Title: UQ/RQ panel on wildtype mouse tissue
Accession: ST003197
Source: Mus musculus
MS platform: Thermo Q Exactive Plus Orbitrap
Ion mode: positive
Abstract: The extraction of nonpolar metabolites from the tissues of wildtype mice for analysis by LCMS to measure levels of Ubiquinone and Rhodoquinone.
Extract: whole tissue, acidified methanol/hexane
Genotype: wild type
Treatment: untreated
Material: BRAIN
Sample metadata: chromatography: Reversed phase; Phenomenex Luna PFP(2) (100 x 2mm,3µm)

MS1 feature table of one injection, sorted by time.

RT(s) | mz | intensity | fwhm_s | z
604 | 870.442 | 3.3e4 | 2 | 1
604 | 874.490 | 9.5e4 | 4 | 1
604 | 820.515 | 8.7e4 | 2 | -
604 | 844.537 | 6.3e4 | 2 | -
604 | 778.468 | 5.2e4 | 2 | -
604 | 821.531 | 4.5e4 | 2 | -
604 | 898.492 | 2.5e4 | 3 | -
604 | 760.808 | 7.5e4 | 4 | -
604 | 824.440 | 3.5e4 | 2 | -
604 | 778.568 | 7.5e4 | 2 | -
604 | 842.584 | 4.3e4 | 2 | -
604 | 910.533 | 2.9e4 | 5 | -
605 | 718.555 | 4.2e4 | 6 | -
605 | 717.532 | 4.0e4 | 3 | -
605 | 844.552 | 5.3e4 | 1 | -
605 | 847.662 | 3.1e4 | 2 | -
605 | 892.487 | 2.8e4 | 1 | -
605 | 824.568 | 2.7e4 | 2 | -
605 | 734.300 | 2.5e4 | 2 | -
605 | 820.631 | 4.4e4 | 1 | -
605 | 744.581 | 5.8e4 | 6 | -
605 | 901.511 | 2.7e4 | 3 | -
605 | 843.442 | 2.7e4 | 3 | -
606 | 840.426 | 3.0e4 | 3 | -
606 | 831.566 | 2.8e4 | 3 | -
606 | 888.560 | 5.9e4 | 3 | -
606 | 918.530 | 3.6e4 | 2 | -
606 | 892.643 | 2.7e4 | 6 | -
606 | 892.468 | 2.7e4 | 8 | -
606 | 878.527 | 2.6e4 | 1 | -
606 | 884.539 | 5.2e4 | 1 | -
606 | 818.583 | 4.5e4 | 2 | -
606 | 903.590 | 4.8e4 | 4 | -
607 | 850.455 | 4.3e4 | 1 | -
607 | 842.574 | 4.1e4 | 1 | -
607 | 800.531 | 3.4e4 | 2 | -
607 | 744.582 | 6.2e4 | 2 | -
607 | 794.561 | 5.9e4 | 24 | -
607 | 851.489 | 3.6e4 | 9 | -
607 | 838.418 | 2.8e4 | 4 | 1
607 | 864.451 | 3.3e4 | 9 | -
607 | 826.569 | 3.2e4 | 3 | -
607 | 805.567 | 5.9e4 | 1 | -
607 | 844.534 | 3.0e4 | 3 | -
607 | 941.481 | 2.4e4 | 7 | -
607 | 813.518 | 9.6e4 | 2 | -
607 | 779.570 | 5.3e4 | 2 | -
607 | 907.515 | 4.2e4 | 7 | -
607 | 822.448 | 2.7e4 | 8 | -
608 | 760.873 | 7.8e4 | 66 | -
608 | 718.546 | 5.7e4 | 3 | -
608 | 861.506 | 5.2e4 | 7 | -
608 | 778.577 | 8.7e4 | 3 | -
608 | 848.441 | 5.3e4 | 5 | -
608 | 830.558 | 4.3e4 | 2 | -
608 | 865.442 | 2.5e4 | 5 | -
608 | 852.483 | 3.1e4 | 6 | 1
608 | 761.816 | 3.5e4 | 57 | -
608 | 841.425 | 2.5e4 | 3 | -
608 | 888.566 | 6.0e4 | 2 | -
608 | 849.464 | 2.9e4 | 4 | -
608 | 776.000 | 2.6e4 | 4 | -
608 | 734.842 | 3.3e4 | 10 | -
608 | 939.456 | 2.5e4 | 4 | -
609 | 850.460 | 5.3e4 | 3 | -
609 | 842.583 | 4.6e4 | 3 | -
609 | 650.523 | 3.9e4 | 11 | -
609 | 803.455 | 3.2e4 | 16 | -
609 | 829.548 | 3.0e4 | 2 | -
609 | 748.808 | 7.0e4 | 44 | -
609 | 773.534 | 4.3e4 | 2 | -
610 | 818.584 | 5.8e4 | 1 | -
610 | 909.541 | 4.1e4 | 17 | -
610 | 691.511 | 5.0e4 | 25 | -
610 | 861.516 | 4.2e4 | 1 | -
610 | 831.567 | 2.4e4 | 2 | -
611 | 903.585 | 4.6e4 | 5 | -
611 | 766.248 | 2.4e4 | 2 | -
611 | 844.547 | 3.4e4 | 2 | -
611 | 782.020 | 3.1e4 | 12 | -
611 | 749.251 | 3.5e4 | 18 | -
611 | 829.548 | 2.8e4 | 1 | -
612 | 889.564 | 3.2e4 | 7 | -
612 | 848.457 | 4.2e4 | 2 | -
612 | 820.595 | 3.3e4 | 1 | -
612 | 852.486 | 2.6e4 | 1 | -
612 | 708.507 | 2.5e4 | 1 | -
612 | 795.563 | 2.8e4 | 2 | -
613 | 772.597 | 5.1e4 | 1 | -
613 | 907.522 | 2.8e4 | 4 | -
613 | 918.537 | 2.5e4 | 2 | -
613 | 748.245 | 6.9e4 | 1 | -
613 | 760.296 | 6.7e4 | 1 | -
613 | 818.600 | 4.4e4 | 2 | -
613 | 799.543 | 4.3e4 | 7 | -
613 | 856.509 | 3.8e4 | 4 | -
613 | 820.584 | 3.0e4 | 3 | -
613 | 863.515 | 2.5e4 | 2 | -
613 | 886.564 | 5.6e4 | 17 | -
613 | 761.039 | 2.5e4 | 1 | -
